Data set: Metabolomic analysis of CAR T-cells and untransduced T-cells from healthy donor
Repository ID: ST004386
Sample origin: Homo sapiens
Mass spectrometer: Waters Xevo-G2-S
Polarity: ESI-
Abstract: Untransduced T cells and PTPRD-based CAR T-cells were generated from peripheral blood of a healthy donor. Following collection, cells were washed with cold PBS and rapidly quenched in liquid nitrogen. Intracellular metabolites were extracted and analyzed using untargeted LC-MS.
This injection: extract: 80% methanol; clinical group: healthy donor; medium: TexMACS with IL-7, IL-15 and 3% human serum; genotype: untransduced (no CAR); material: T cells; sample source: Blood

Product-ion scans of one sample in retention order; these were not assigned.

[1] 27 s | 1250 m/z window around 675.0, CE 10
79.0 <11>; 97.0 <12>; 99.9 <25>; 113.0 <23>; 116.9 <11>
118.9 <36>; 131.0 <41>; 136.9 <37>; 138.9 <46>; 140.9 <15>
147.0 <29>; 147.9 <41>; 148.9 <15>; 149.9 <19>; 150.9 <12>
151.9 <12>; 175.0 <59>; 178.9 <26>; 185.0 <15>; 196.9 <26>
198.9 <23>; 207.9 <53>; 208.9 <16>; 214.9 <24>; 216.9 <30>
225.9 <78>; 226.9 <25>; 227.9 <18>; 243.9 <100>; 244.9 <13>
245.9 <14>; 274.9 <23>; 286.8 <16>; 303.9 <36>; 304.9 <17>
339.9 <12>

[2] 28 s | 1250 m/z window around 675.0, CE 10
77.0 <13>; 97.0 <14>; 99.9 <27>; 113.0 <26>; 116.9 <16>
118.9 <35>; 131.0 <43>; 136.9 <39>; 138.9 <46>; 147.0 <29>
147.9 <43>; 148.9 <16>; 149.9 <22>; 150.9 <13>; 151.9 <13>
157.0 <12>; 175.0 <60>; 178.9 <24>; 185.0 <15>; 196.9 <29>
198.9 <27>; 207.9 <61>; 208.9 <16>; 209.9 <12>; 214.9 <20>
216.9 <33>; 225.9 <78>; 226.9 <23>; 227.9 <21>; 243.9 <100>
245.9 <17>; 274.9 <21>; 286.8 <19>; 303.9 <33>; 304.9 <18>
339.9 <12>

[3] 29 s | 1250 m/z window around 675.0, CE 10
77.0 <13>; 97.0 <13>; 99.9 <29>; 113.0 <29>; 118.9 <33>
131.0 <41>; 136.9 <41>; 138.9 <51>; 140.9 <13>; 147.0 <33>
147.9 <47>; 148.9 <17>; 149.9 <22>; 157.0 <13>; 175.0 <67>
178.9 <25>; 185.0 <16>; 196.9 <28>; 198.9 <31>; 207.9 <57>
208.9 <17>; 209.9 <13>; 214.9 <20>; 216.9 <36>; 225.9 <89>
226.9 <21>; 227.9 <18>; 237.1 <14>; 243.9 <100>; 244.9 <16>
245.9 <14>; 274.9 <21>; 286.9 <17>; 303.9 <37>; 304.9 <20>
339.9 <16>

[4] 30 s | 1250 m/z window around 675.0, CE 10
77.0 <11>; 97.0 <14>; 99.9 <26>; 113.0 <23>; 116.9 <14>
118.9 <29>; 131.0 <42>; 136.9 <39>; 138.9 <42>; 140.9 <13>
147.0 <27>; 147.9 <42>; 148.9 <15>; 149.9 <20>; 150.9 <13>
151.9 <14>; 175.0 <61>; 178.9 <23>; 185.0 <14>; 194.9 <12>
196.9 <25>; 198.9 <27>; 207.9 <53>; 208.9 <15>; 214.9 <22>
216.9 <31>; 225.9 <75>; 226.9 <19>; 227.9 <18>; 243.9 <100>
244.9 <15>; 274.9 <21>; 286.8 <19>; 303.9 <35>; 304.9 <20>
339.9 <12>

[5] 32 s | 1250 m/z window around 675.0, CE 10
97.0 <12>; 99.9 <23>; 113.0 <26>; 116.9 <10>; 118.9 <28>
131.0 <37>; 136.9 <33>; 138.9 <41>; 140.9 <11>; 147.0 <25>
147.9 <35>; 148.9 <12>; 149.9 <18>; 151.9 <11>; 155.0 <12>
175.0 <58>; 178.9 <22>; 180.9 <11>; 185.0 <14>; 196.9 <25>
198.9 <27>; 207.9 <54>; 208.9 <15>; 210.9 <11>; 214.9 <18>
216.9 <28>; 225.9 <71>; 226.9 <19>; 227.9 <24>; 243.9 <100>
244.9 <15>; 245.9 <15>; 274.9 <18>; 286.9 <16>; 303.9 <31>
304.9 <15>

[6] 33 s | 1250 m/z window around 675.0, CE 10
97.0 <13>; 99.9 <26>; 113.0 <27>; 116.9 <13>; 118.9 <31>
131.0 <41>; 136.9 <42>; 138.9 <44>; 140.9 <15>; 147.0 <31>
147.9 <41>; 148.9 <15>; 149.9 <17>; 150.9 <13>; 151.9 <14>
157.0 <13>; 175.0 <56>; 178.9 <21>; 185.0 <14>; 196.9 <25>
198.9 <28>; 207.9 <53>; 208.9 <16>; 214.9 <21>; 216.9 <31>
225.9 <77>; 226.9 <23>; 227.9 <20>; 243.9 <100>; 244.9 <15>
245.9 <15>; 274.9 <20>; 286.9 <20>; 303.9 <36>; 304.9 <18>
339.9 <15>

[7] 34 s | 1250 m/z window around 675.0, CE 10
77.0 <12>; 97.0 <11>; 99.9 <28>; 113.0 <24>; 118.9 <31>
131.0 <38>; 131.9 <11>; 136.9 <42>; 138.9 <41>; 147.0 <27>
147.9 <41>; 148.9 <15>; 149.9 <17>; 150.9 <11>; 151.9 <15>
175.0 <59>; 178.9 <25>; 185.0 <16>; 196.9 <27>; 198.9 <27>
207.9 <53>; 208.9 <18>; 214.9 <22>; 216.9 <30>; 225.9 <74>
226.9 <19>; 227.9 <19>; 237.1 <11>; 243.9 <100>; 244.9 <14>
245.9 <14>; 274.9 <17>; 286.9 <15>; 303.9 <33>; 304.9 <19>
339.9 <14>

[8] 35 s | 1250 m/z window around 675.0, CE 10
77.0 <15>; 99.9 <28>; 113.0 <26>; 116.9 <14>; 118.9 <34>
131.0 <40>; 136.9 <39>; 138.9 <47>; 140.9 <14>; 147.0 <30>
147.9 <46>; 148.9 <14>; 149.9 <19>; 150.9 <13>; 151.9 <14>
175.0 <63>; 178.9 <23>; 185.0 <16>; 194.9 <17>; 196.9 <23>
198.9 <27>; 207.9 <55>; 208.9 <16>; 214.9 <21>; 216.9 <34>
225.9 <78>; 226.9 <21>; 227.9 <15>; 243.9 <100>; 244.9 <15>
245.9 <15>; 274.9 <19>; 286.8 <18>; 303.9 <37>; 304.9 <17>
339.9 <15>

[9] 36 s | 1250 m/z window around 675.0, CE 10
77.0 <12>; 87.0 <16>; 97.0 <11>; 99.9 <24>; 113.0 <28>
115.0 <19>; 117.0 <16>; 118.9 <24>; 131.0 <60>; 136.9 <34>
138.9 <36>; 140.9 <12>; 147.0 <45>; 147.9 <33>; 148.9 <12>
149.9 <16>; 150.9 <11>; 159.0 <15>; 175.0 <100>; 178.9 <13>
185.0 <13>; 196.9 <16>; 198.9 <16>; 207.9 <38>; 208.9 <11>
214.9 <11>; 216.9 <22>; 225.9 <59>; 226.9 <15>; 227.9 <12>
243.9 <73>; 244.9 <10>; 274.9 <13>; 292.9 <14>; 303.9 <22>
304.9 <30>

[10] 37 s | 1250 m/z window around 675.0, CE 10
87.0 <8>; 103.0 <5>; 113.0 <10>; 115.0 <19>; 117.0 <6>
117.0 <3>; 119.0 <3>; 131.0 <44>; 143.0 <3>; 145.0 <4>
147.0 <29>; 147.9 <3>; 159.0 <22>; 160.0 <4>; 161.0 <3>
163.0 <4>; 175.0 <100>; 176.0 <4>; 186.9 <4>; 207.9 <4>
225.9 <4>; 230.9 <5>; 243.9 <6>; 248.9 <4>; 262.9 <3>
273.0 <4>; 276.9 <5>; 278.9 <6>; 288.9 <20>; 289.9 <4>
290.9 <4>; 292.9 <6>; 304.9 <38>; 418.9 <7>; 434.9 <8>
462.9 <4>

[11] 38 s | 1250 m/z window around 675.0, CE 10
87.0 <7>; 103.0 <4>; 113.0 <5>; 115.0 <21>; 116.0 <3>
117.0 <4>; 117.0 <3>; 131.0 <40>; 147.0 <24>; 159.0 <30>
160.0 <5>; 161.0 <5>; 175.0 <100>; 176.0 <4>; 230.9 <3>
273.0 <10>; 274.0 <3>; 275.0 <3>; 276.9 <4>; 278.9 <5>
288.9 <30>; 289.9 <5>; 290.9 <6>; 292.9 <3>; 304.9 <43>
305.9 <3>; 402.9 <3>; 418.9 <9>; 434.9 <10>; 548.9 <4>
564.8 <4>

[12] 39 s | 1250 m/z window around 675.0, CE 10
87.0 <6>; 103.0 <3>; 113.0 <4>; 115.0 <22>; 116.0 <3>
117.0 <3>; 131.0 <38>; 147.0 <23>; 159.0 <32>; 160.0 <5>
161.0 <5>; 175.0 <100>; 176.0 <4>; 273.0 <12>; 274.0 <4>
275.0 <4>; 276.9 <3>; 278.9 <4>; 288.9 <33>; 289.9 <7>
290.9 <6>; 304.9 <46>; 402.9 <4>; 418.9 <10>; 434.9 <12>
548.9 <5>; 564.8 <4>

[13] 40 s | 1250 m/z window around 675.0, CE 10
87.0 <5>; 113.0 <6>; 115.0 <19>; 116.0 <3>; 117.0 <3>
131.0 <35>; 147.0 <21>; 159.0 <30>; 160.0 <5>; 161.0 <5>
175.0 <100>; 176.0 <4>; 227.0 <4>; 273.0 <11>; 274.0 <3>
275.0 <4>; 276.9 <4>; 278.9 <5>; 288.9 <33>; 289.9 <6>
290.9 <7>; 292.9 <3>; 304.9 <47>; 305.9 <4>; 402.9 <4>
418.9 <11>; 434.9 <12>; 548.9 <5>; 564.8 <4>

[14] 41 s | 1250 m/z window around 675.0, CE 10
113.0 <70>; 115.0 <17>; 131.0 <22>; 147.0 <12>; 159.0 <48>
160.0 <8>; 161.0 <8>; 175.0 <100>; 181.0 <26>; 227.0 <38>
228.0 <7>; 229.0 <7>; 243.0 <43>; 249.0 <60>; 273.0 <7>
288.9 <27>; 289.9 <5>; 290.9 <5>; 295.0 <21>; 304.9 <36>
310.9 <23>; 317.0 <40>; 356.9 <6>; 363.0 <17>; 372.9 <8>
378.9 <24>; 384.9 <18>; 424.9 <7>; 440.9 <10>; 446.9 <11>
452.9 <11>; 508.9 <7>; 514.9 <9>; 520.9 <7>; 576.9 <5>
582.9 <6>

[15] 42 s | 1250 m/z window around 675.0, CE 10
113.0 <92>; 115.0 <7>; 131.0 <6>; 159.0 <23>; 175.0 <37>
181.0 <37>; 227.0 <26>; 228.0 <5>; 229.0 <4>; 243.0 <26>
249.0 <100>; 250.0 <5>; 295.0 <16>; 304.9 <5>; 310.9 <16>
317.0 <73>; 318.0 <5>; 363.0 <15>; 378.9 <20>; 384.9 <40>
430.9 <5>; 446.9 <11>; 452.9 <29>; 514.9 <10>; 520.9 <23>
582.9 <8>; 588.9 <18>; 650.9 <6>; 656.9 <12>; 718.9 <5>
724.9 <9>; 786.9 <5>; 792.9 <8>; 860.9 <6>; 928.9 <5>
996.8 <5>

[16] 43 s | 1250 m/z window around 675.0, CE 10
113.0 <86>; 113.1 <4>; 115.0 <4>; 159.0 <13>; 175.0 <19>
181.0 <36>; 227.0 <16>; 243.0 <14>; 249.0 <100>; 249.1 <4>
250.0 <5>; 295.0 <10>; 310.9 <9>; 317.0 <74>; 318.0 <5>
363.0 <9>; 378.9 <12>; 384.9 <41>; 446.9 <6>; 452.9 <31>
514.9 <6>; 520.9 <25>; 582.9 <5>; 588.9 <20>; 650.9 <4>
656.9 <13>; 718.9 <3>; 724.9 <11>; 792.9 <9>; 860.9 <8>
928.9 <7>; 996.8 <6>; 1064.8 <6>; 1132.8 <5>; 1200.8 <4>
1268.8 <4>

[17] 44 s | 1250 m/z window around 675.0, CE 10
113.0 <85>; 113.1 <4>; 115.0 <3>; 159.0 <10>; 175.0 <13>
181.0 <36>; 227.0 <11>; 243.0 <10>; 249.0 <100>; 249.1 <5>
250.0 <5>; 295.0 <7>; 310.9 <6>; 317.0 <76>; 317.1 <3>
318.0 <5>; 363.0 <7>; 378.9 <8>; 384.9 <42>; 446.9 <4>
452.9 <31>; 514.9 <4>; 520.9 <25>; 582.9 <4>; 588.9 <21>
656.9 <14>; 724.9 <11>; 792.9 <10>; 860.9 <8>; 928.9 <7>
996.8 <7>; 1064.8 <6>; 1132.8 <6>; 1200.8 <5>; 1268.8 <4>

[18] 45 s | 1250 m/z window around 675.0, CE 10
113.0 <84>; 113.1 <4>; 159.0 <6>; 175.0 <8>; 181.0 <35>
227.0 <8>; 243.0 <6>; 249.0 <100>; 249.1 <5>; 250.0 <5>
295.0 <5>; 310.9 <4>; 317.0 <75>; 317.1 <3>; 318.0 <5>
363.0 <5>; 378.9 <5>; 384.9 <41>; 452.9 <31>; 520.9 <24>
588.9 <20>; 604.9 <3>; 656.9 <13>; 724.9 <10>; 792.9 <9>
860.9 <8>; 928.9 <7>; 996.8 <6>; 1064.8 <6>; 1080.8 <3>
1132.8 <5>; 1148.8 <3>; 1200.8 <5>; 1268.8 <4>

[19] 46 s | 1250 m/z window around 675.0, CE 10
79.0 <13>; 113.0 <100>; 113.1 <5>; 181.0 <25>; 186.9 <15>
242.9 <9>; 249.0 <52>; 254.9 <11>; 260.9 <10>; 276.9 <17>
310.9 <6>; 317.0 <31>; 322.9 <5>; 328.9 <6>; 344.9 <24>
350.9 <10>; 384.8 <9>; 384.9 <13>; 412.9 <21>; 418.9 <12>
452.9 <8>; 480.9 <19>; 486.8 <10>; 520.9 <5>; 548.9 <16>
554.8 <7>; 616.9 <14>; 622.8 <5>; 644.8 <5>; 684.8 <9>
712.8 <5>; 752.8 <7>; 780.8 <5>; 820.8 <5>; 848.8 <5>
916.8 <5>

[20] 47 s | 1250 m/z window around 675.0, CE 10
79.0 <37>; 92.9 <100>; 94.9 <70>; 96.9 <13>; 103.0 <83>
105.0 <30>; 113.0 <56>; 170.9 <12>; 176.9 <14>; 186.9 <15>
218.9 <11>; 220.9 <11>; 228.9 <14>; 234.9 <15>; 237.1 <25>
238.9 <16>; 242.9 <16>; 244.9 <14>; 260.9 <17>; 268.8 <11>
278.8 <12>; 286.9 <11>; 288.9 <11>; 296.9 <12>; 300.8 <21>
302.9 <12>; 314.8 <14>; 316.8 <15>; 318.9 <12>; 324.8 <13>
374.8 <14>; 384.8 <24>; 398.8 <13>; 432.7 <11>; 442.8 <14>
460.8 <16>

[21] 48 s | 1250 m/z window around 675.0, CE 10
92.9 <100>; 94.9 <69>; 96.9 <12>; 103.0 <14>; 150.9 <21>
152.9 <20>; 208.9 <18>; 210.8 <23>; 212.8 <12>; 234.9 <11>
236.9 <7>; 237.1 <50>; 266.8 <33>; 268.8 <52>; 270.8 <34>
272.8 <11>; 276.8 <8>; 278.8 <10>; 292.8 <7>; 294.8 <7>
295.1 <19>; 297.1 <8>; 326.8 <11>; 328.8 <9>; 372.8 <7>
374.8 <9>; 430.7 <8>; 432.7 <12>; 434.7 <9>; 490.7 <12>
492.7 <9>; 502.6 <7>; 548.7 <9>; 550.7 <10>; 560.6 <8>
562.6 <7>

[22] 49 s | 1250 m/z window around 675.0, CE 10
79.0 <11>; 80.0 <11>; 92.9 <100>; 94.9 <69>; 96.9 <12>
124.0 <13>; 150.9 <22>; 152.9 <23>; 168.0 <9>; 208.9 <18>
210.8 <23>; 212.8 <11>; 234.9 <13>; 236.9 <9>; 237.1 <89>
238.1 <11>; 266.8 <38>; 268.8 <61>; 270.8 <41>; 272.8 <13>
292.8 <10>; 294.8 <10>; 295.1 <34>; 297.1 <14>; 324.8 <8>
326.8 <15>; 328.8 <12>; 432.7 <8>; 442.7 <8>; 444.7 <9>
490.7 <8>; 502.6 <10>; 504.6 <8>; 558.6 <8>; 560.6 <12>
562.6 <11>

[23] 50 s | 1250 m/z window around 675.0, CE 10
79.0 <53>; 80.0 <15>; 92.9 <34>; 94.9 <24>; 96.9 <5>
97.0 <9>; 102.1 <7>; 124.0 <23>; 128.0 <10>; 146.1 <16>
168.0 <30>; 182.0 <6>; 216.1 <6>; 234.9 <11>; 236.9 <8>
237.1 <100>; 238.1 <11>; 239.1 <6>; 268.8 <8>; 270.8 <5>
292.8 <7>; 294.8 <7>; 295.1 <21>; 297.1 <8>; 300.9 <9>
310.0 <22>; 322.9 <5>; 352.8 <5>; 358.8 <5>; 367.9 <6>
376.8 <5>; 384.8 <9>; 433.9 <8>; 448.0 <6>; 460.8 <5>
509.9 <5>

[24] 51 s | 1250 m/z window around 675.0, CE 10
79.0 <100>; 80.0 <8>; 92.9 <15>; 94.9 <11>; 97.0 <23>
102.1 <6>; 124.0 <16>; 128.0 <9>; 146.1 <17>; 154.9 <7>
158.9 <6>; 168.0 <14>; 198.9 <9>; 234.9 <6>; 237.1 <48>
242.9 <5>; 260.9 <6>; 278.9 <6>; 295.1 <6>; 300.9 <17>
310.0 <12>; 318.9 <9>; 322.1 <8>; 322.9 <16>; 344.8 <9>
346.1 <11>; 384.8 <13>; 402.8 <7>; 420.8 <5>; 424.8 <10>
426.0 <7>; 442.8 <9>; 446.8 <6>; 448.0 <12>; 460.8 <9>
544.8 <6>

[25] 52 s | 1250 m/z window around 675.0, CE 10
79.0 <100>; 80.0 <5>; 92.9 <11>; 94.9 <8>; 97.0 <24>
124.0 <7>; 134.1 <6>; 146.1 <7>; 154.9 <7>; 158.9 <7>
160.8 <6>; 162.8 <5>; 198.9 <11>; 216.9 <7>; 234.9 <5>
237.1 <31>; 260.9 <5>; 278.9 <6>; 300.9 <18>; 318.9 <9>
322.1 <7>; 322.9 <17>; 344.8 <9>; 346.1 <12>; 384.8 <12>
402.8 <8>; 420.8 <7>; 424.8 <12>; 426.0 <10>; 442.8 <10>
446.8 <7>; 448.0 <13>; 460.8 <10>; 464.8 <6>; 526.8 <5>
544.8 <7>

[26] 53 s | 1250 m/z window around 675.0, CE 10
79.0 <100>; 92.9 <7>; 94.9 <5>; 97.0 <27>; 134.1 <26>
154.9 <4>; 158.9 <7>; 160.8 <4>; 198.9 <9>; 211.0 <9>
216.9 <4>; 237.1 <19>; 278.9 <5>; 300.9 <13>; 306.1 <4>
313.0 <5>; 318.9 <7>; 322.9 <14>; 323.0 <8>; 328.1 <14>
344.8 <6>; 346.1 <81>; 347.1 <13>; 384.8 <6>; 402.8 <5>
420.8 <5>; 424.8 <7>; 426.0 <11>; 430.0 <4>; 442.8 <6>
448.0 <17>; 460.8 <5>; 466.0 <4>; 540.1 <19>; 568.0 <4>
682.0 <5>

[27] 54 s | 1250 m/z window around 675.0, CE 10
79.0 <42>; 97.0 <14>; 134.1 <15>; 151.0 <3>; 211.0 <8>
237.1 <3>; 306.1 <9>; 323.0 <22>; 328.1 <9>; 346.1 <100>
346.2 <4>; 347.1 <17>; 362.1 <5>; 369.0 <3>; 404.0 <5>
426.0 <4>; 448.0 <8>; 466.0 <5>; 540.1 <6>; 611.2 <5>
633.1 <4>; 715.1 <5>

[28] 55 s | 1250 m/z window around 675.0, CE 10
79.0 <43>; 97.0 <14>; 133.0 <8>; 134.1 <15>; 151.0 <3>
211.0 <9>; 237.1 <4>; 306.1 <9>; 322.9 <4>; 323.0 <24>
328.1 <12>; 346.1 <100>; 346.2 <4>; 347.1 <19>; 362.1 <6>
369.0 <5>; 384.0 <4>; 404.0 <6>; 426.0 <4>; 448.0 <8>
466.0 <5>; 540.1 <5>; 611.2 <5>; 633.1 <4>; 715.1 <5>

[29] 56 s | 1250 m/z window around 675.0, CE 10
79.0 <71>; 92.9 <8>; 94.9 <6>; 97.0 <21>; 115.0 <5>
128.0 <4>; 133.0 <15>; 134.1 <19>; 160.8 <12>; 162.8 <11>
198.9 <5>; 211.0 <11>; 237.1 <14>; 278.9 <5>; 300.9 <9>
306.1 <8>; 318.9 <5>; 322.9 <8>; 323.0 <22>; 328.1 <18>
344.8 <4>; 346.1 <100>; 347.1 <20>; 362.1 <7>; 369.0 <7>
384.0 <6>; 384.8 <6>; 404.0 <8>; 426.0 <7>; 442.8 <5>
448.0 <11>; 466.0 <7>; 540.1 <5>; 568.0 <5>; 611.2 <5>
633.1 <5>

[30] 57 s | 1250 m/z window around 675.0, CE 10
79.0 <100>; 92.9 <21>; 94.9 <15>; 97.0 <25>; 133.0 <14>
134.1 <21>; 154.9 <6>; 158.9 <7>; 160.8 <29>; 162.8 <28>
164.8 <10>; 197.8 <7>; 198.9 <7>; 211.0 <11>; 234.9 <9>
236.9 <6>; 237.1 <29>; 260.9 <7>; 278.9 <7>; 294.8 <8>
296.9 <6>; 300.9 <14>; 318.9 <8>; 322.9 <12>; 323.0 <12>
328.1 <20>; 344.8 <8>; 346.1 <75>; 347.1 <14>; 376.8 <6>
384.8 <12>; 404.0 <7>; 426.0 <11>; 442.8 <7>; 448.0 <14>
460.8 <7>

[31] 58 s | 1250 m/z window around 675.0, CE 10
79.0 <100>; 92.9 <26>; 94.9 <18>; 97.0 <23>; 133.0 <12>
134.1 <20>; 158.9 <9>; 160.8 <44>; 162.8 <40>; 164.8 <14>
195.8 <7>; 197.8 <10>; 211.0 <10>; 234.9 <11>; 236.9 <8>
237.1 <34>; 238.1 <6>; 260.9 <8>; 278.9 <7>; 292.8 <8>
294.8 <10>; 296.9 <6>; 300.8 <11>; 313.0 <7>; 322.9 <9>
323.0 <9>; 328.1 <19>; 346.1 <61>; 347.1 <12>; 358.8 <6>
376.8 <7>; 384.8 <10>; 404.0 <7>; 426.0 <12>; 448.0 <17>
460.8 <6>

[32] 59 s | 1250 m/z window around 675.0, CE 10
79.0 <100>; 92.9 <27>; 94.9 <19>; 97.0 <23>; 133.0 <13>
134.1 <28>; 158.9 <11>; 160.8 <53>; 162.8 <50>; 164.8 <19>
170.9 <8>; 195.8 <9>; 197.8 <12>; 199.8 <6>; 211.0 <12>
234.9 <10>; 236.9 <7>; 237.1 <32>; 260.9 <7>; 278.9 <7>
292.8 <9>; 294.8 <10>; 296.9 <6>; 300.9 <12>; 313.0 <7>
322.9 <9>; 323.0 <9>; 328.1 <22>; 346.1 <66>; 347.1 <11>
384.8 <7>; 404.0 <7>; 426.0 <13>; 448.0 <19>; 486.0 <7>
514.9 <6>

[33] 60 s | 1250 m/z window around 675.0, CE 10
79.0 <100>; 92.9 <23>; 94.9 <17>; 97.0 <24>; 133.0 <13>
134.1 <39>; 158.9 <12>; 160.8 <49>; 162.8 <48>; 164.8 <16>
170.9 <6>; 195.8 <9>; 197.8 <11>; 211.0 <14>; 234.9 <9>
237.1 <26>; 278.9 <7>; 292.8 <7>; 294.8 <8>; 296.9 <7>
300.9 <9>; 313.0 <9>; 322.9 <8>; 323.0 <8>; 328.1 <22>
346.1 <96>; 347.1 <15>; 384.8 <7>; 404.0 <9>; 426.0 <17>
430.0 <6>; 448.0 <23>; 484.0 <9>; 486.0 <8>; 514.9 <7>
540.1 <10>

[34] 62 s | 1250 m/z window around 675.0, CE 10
79.0 <50>; 83.0 <5>; 92.9 <5>; 94.9 <4>; 97.0 <16>
115.0 <5>; 133.0 <17>; 134.1 <27>; 140.9 <4>; 151.0 <4>
158.9 <10>; 160.8 <16>; 162.8 <15>; 164.8 <5>; 197.8 <4>
211.0 <10>; 237.1 <7>; 273.0 <4>; 313.0 <6>; 322.9 <4>
323.0 <10>; 328.1 <12>; 346.1 <100>; 347.1 <15>; 404.0 <7>
408.0 <4>; 426.0 <18>; 430.0 <4>; 448.0 <20>; 466.0 <4>
484.0 <4>; 486.0 <4>; 540.1 <8>; 558.1 <9>; 568.0 <4>
715.1 <4>

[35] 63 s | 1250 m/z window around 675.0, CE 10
79.0 <58>; 83.0 <8>; 92.9 <4>; 97.0 <20>; 115.0 <6>
133.0 <21>; 134.1 <30>; 140.9 <5>; 151.0 <5>; 158.9 <16>
160.8 <16>; 162.8 <15>; 164.8 <5>; 188.9 <5>; 211.0 <12>
237.1 <6>; 273.0 <6>; 300.9 <4>; 313.0 <8>; 322.9 <4>
323.0 <19>; 328.1 <15>; 346.1 <100>; 347.1 <15>; 404.0 <6>
408.0 <6>; 426.0 <24>; 430.0 <6>; 448.0 <24>; 466.0 <4>
514.9 <4>; 540.1 <9>; 558.1 <11>; 565.1 <5>; 568.0 <4>
606.1 <8>

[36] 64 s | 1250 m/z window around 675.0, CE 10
79.0 <70>; 83.0 <11>; 92.9 <6>; 97.0 <27>; 111.0 <8>
115.0 <8>; 133.0 <27>; 134.1 <34>; 140.9 <6>; 158.9 <23>
160.8 <24>; 162.8 <22>; 164.8 <8>; 188.9 <6>; 191.0 <9>
211.0 <16>; 237.1 <9>; 273.0 <8>; 306.1 <6>; 313.0 <11>
323.0 <34>; 328.1 <24>; 346.1 <100>; 347.1 <16>; 404.0 <7>
408.0 <8>; 426.0 <38>; 430.0 <7>; 448.0 <32>; 514.9 <5>
540.1 <9>; 558.1 <14>; 565.1 <9>; 568.0 <5>; 606.1 <16>
628.1 <6>

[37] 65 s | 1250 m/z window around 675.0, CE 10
79.0 <100>; 83.0 <11>; 87.0 <8>; 92.9 <8>; 97.0 <41>
111.0 <30>; 115.0 <8>; 133.0 <31>; 134.1 <42>; 158.9 <38>
160.8 <40>; 162.8 <37>; 164.8 <12>; 191.0 <48>; 197.8 <8>
211.0 <22>; 237.1 <14>; 273.0 <13>; 292.8 <8>; 306.1 <9>
313.0 <18>; 323.0 <62>; 328.1 <39>; 346.1 <93>; 347.1 <17>
403.0 <10>; 408.0 <11>; 426.0 <58>; 427.0 <9>; 430.0 <10>
448.0 <47>; 540.1 <9>; 558.1 <18>; 565.1 <15>; 606.1 <29>
628.1 <12>

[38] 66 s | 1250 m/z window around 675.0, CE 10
79.0 <64>; 87.0 <11>; 97.0 <27>; 111.0 <53>; 133.0 <10>
134.1 <25>; 158.9 <27>; 160.8 <26>; 162.8 <24>; 164.8 <8>
191.0 <100>; 192.0 <7>; 197.8 <6>; 211.0 <15>; 237.1 <9>
273.0 <9>; 306.1 <6>; 313.0 <11>; 323.0 <52>; 324.0 <6>
328.1 <24>; 345.0 <6>; 345.0 <6>; 346.1 <34>; 347.1 <9>
385.0 <6>; 403.0 <8>; 408.0 <7>; 426.0 <38>; 427.0 <9>
448.0 <26>; 449.0 <11>; 558.1 <8>; 565.1 <11>; 606.1 <21>
628.1 <9>

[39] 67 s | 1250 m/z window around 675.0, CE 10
79.0 <43>; 87.0 <10>; 97.0 <19>; 111.0 <51>; 134.1 <14>
158.9 <19>; 160.8 <15>; 162.8 <13>; 164.8 <5>; 173.0 <4>
191.0 <100>; 192.0 <8>; 211.0 <9>; 237.1 <5>; 241.0 <5>
273.0 <7>; 292.9 <5>; 313.0 <7>; 323.0 <39>; 324.0 <5>
328.1 <15>; 345.0 <6>; 346.1 <16>; 347.1 <4>; 385.0 <4>
403.0 <6>; 408.0 <4>; 426.0 <25>; 427.0 <8>; 448.0 <14>
449.0 <12>; 559.0 <4>; 565.1 <8>; 587.0 <4>; 606.1 <17>
628.1 <7>

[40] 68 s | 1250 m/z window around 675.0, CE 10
79.0 <44>; 87.0 <11>; 97.0 <22>; 111.0 <51>; 134.1 <13>
158.9 <20>; 160.8 <15>; 162.8 <14>; 164.8 <4>; 173.0 <5>
191.0 <100>; 192.0 <8>; 211.0 <10>; 237.1 <6>; 273.0 <7>
292.8 <4>; 292.9 <5>; 313.0 <7>; 323.0 <42>; 324.0 <5>
328.1 <15>; 345.0 <9>; 346.1 <13>; 354.9 <5>; 385.0 <6>
403.0 <6>; 426.0 <25>; 427.0 <9>; 448.0 <14>; 449.0 <11>
558.9 <5>; 565.1 <10>; 587.0 <6>; 606.1 <21>; 607.1 <5>
628.1 <8>
